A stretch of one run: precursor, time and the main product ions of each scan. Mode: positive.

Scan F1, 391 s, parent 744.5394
| Ion m/z | Int. |
| ---: | ---: |
| 105.910 | 28 |
| 170.167 | 26 |
| 244.133 | 29 |
| 253.105 | 35 |
| 267.272 | 28 |
| 305.172 | 42 |
| 308.148 | 49 |
| 309.295 | 27 |
| 333.187 | 34 |
| 348.142 | 33 |
| 397.383 | 115 |
| 460.266 | 35 |
| 572.393 | 152 |
| 632.415 | 101 |
| 684.512 | 147 |
| 744.538 | 999 |

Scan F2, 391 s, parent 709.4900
| Ion m/z | Int. |
| ---: | ---: |
| 95.086 | 53 |
| 134.982 | 413 |
| 575.501 | 112 |
| 597.486 | 452 |
| 641.512 | 999 |

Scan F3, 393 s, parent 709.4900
| Ion m/z | Int. |
| ---: | ---: |
| 90.977 | 65 |
| 95.085 | 37 |
| 117.893 | 36 |
| 134.982 | 268 |
| 157.922 | 42 |
| 567.573 | 39 |
| 575.502 | 66 |
| 597.488 | 289 |
| 641.511 | 999 |

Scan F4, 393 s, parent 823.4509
| Ion m/z | Int. |
| ---: | ---: |
| 156.854 | 41 |
| 156.964 | 148 |
| 325.211 | 209 |
| 332.151 | 76 |
| 350.159 | 85 |
| 453.238 | 50 |
| 475.221 | 243 |
| 668.887 | 47 |
| 755.463 | 999 |
| 789.758 | 41 |
| 792.630 | 47 |

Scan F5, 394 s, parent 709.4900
| Ion m/z | Int. |
| ---: | ---: |
| 80.986 | 33 |
| 81.070 | 41 |
| 95.086 | 40 |
| 128.983 | 35 |
| 134.973 | 35 |
| 134.982 | 268 |
| 575.502 | 60 |
| 597.488 | 288 |
| 641.512 | 999 |

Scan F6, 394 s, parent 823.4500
| Ion m/z | Int. |
| ---: | ---: |
| 98.890 | 26 |
| 156.963 | 122 |
| 255.120 | 35 |
| 325.211 | 168 |
| 325.655 | 32 |
| 332.148 | 56 |
| 333.171 | 31 |
| 350.159 | 58 |
| 350.850 | 36 |
| 453.239 | 61 |
| 475.220 | 72 |
| 687.889 | 33 |
| 755.460 | 999 |
| 801.763 | 37 |

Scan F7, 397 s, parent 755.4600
| Ion m/z | Int. |
| ---: | ---: |
| 124.938 | 54 |
| 156.964 | 188 |
| 196.995 | 65 |
| 224.838 | 9 |
| 325.211 | 226 |
| 419.193 | 16 |
| 453.238 | 136 |
| 475.220 | 283 |
| 600.507 | 21 |
| 755.460 | 999 |

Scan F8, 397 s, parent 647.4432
| Ion m/z | Int. |
| ---: | ---: |
| 127.840 | 97 |
| 211.061 | 127 |
| 245.097 | 84 |
| 282.733 | 101 |
| 363.176 | 123 |
| 367.109 | 154 |
| 423.173 | 512 |
| 475.301 | 191 |
| 479.235 | 853 |
| 535.299 | 999 |
| 587.426 | 499 |
| 591.355 | 615 |
| 631.322 | 120 |

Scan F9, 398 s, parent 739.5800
| Ion m/z | Int. |
| ---: | ---: |
| 190.159 | 23 |
| 216.138 | 103 |
| 218.154 | 67 |
| 234.150 | 119 |
| 244.133 | 112 |
| 262.143 | 225 |
| 263.126 | 24 |
| 272.129 | 51 |
| 280.155 | 95 |
| 290.138 | 159 |
| 308.149 | 999 |
| 326.161 | 31 |
| 575.428 | 67 |

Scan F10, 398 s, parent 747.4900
| Ion m/z | Int. |
| ---: | ---: |
| 96.077 | 42 |
| 96.103 | 44 |
| 166.151 | 49 |
| 178.944 | 44 |
| 189.091 | 61 |
| 205.087 | 104 |
| 251.091 | 999 |
| 263.157 | 49 |
| 315.738 | 50 |
| 391.025 | 52 |
| 546.131 | 54 |
| 728.985 | 55 |
| 747.487 | 421 |

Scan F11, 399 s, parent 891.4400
| Ion m/z | Int. |
| ---: | ---: |
| 134.999 | 65 |
| 156.963 | 203 |
| 180.150 | 57 |
| 325.213 | 222 |
| 379.352 | 59 |
| 475.222 | 246 |
| 490.158 | 61 |
| 565.522 | 56 |
| 755.348 | 83 |
| 755.462 | 999 |
| 812.559 | 60 |

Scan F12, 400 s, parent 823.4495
| Ion m/z | Int. |
| ---: | ---: |
| 85.891 | 41 |
| 156.964 | 205 |
| 325.211 | 230 |
| 445.660 | 46 |
| 475.220 | 244 |
| 549.738 | 47 |
| 755.333 | 74 |
| 755.459 | 999 |
| 821.497 | 60 |

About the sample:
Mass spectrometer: Q-Exactive
Study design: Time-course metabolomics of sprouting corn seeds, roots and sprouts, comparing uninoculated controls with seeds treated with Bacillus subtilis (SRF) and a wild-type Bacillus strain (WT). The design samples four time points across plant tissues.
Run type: blank
Study: Corn Time Laps II
Keywords: plant microbe interaction, non-targted metabolomics
MassIVE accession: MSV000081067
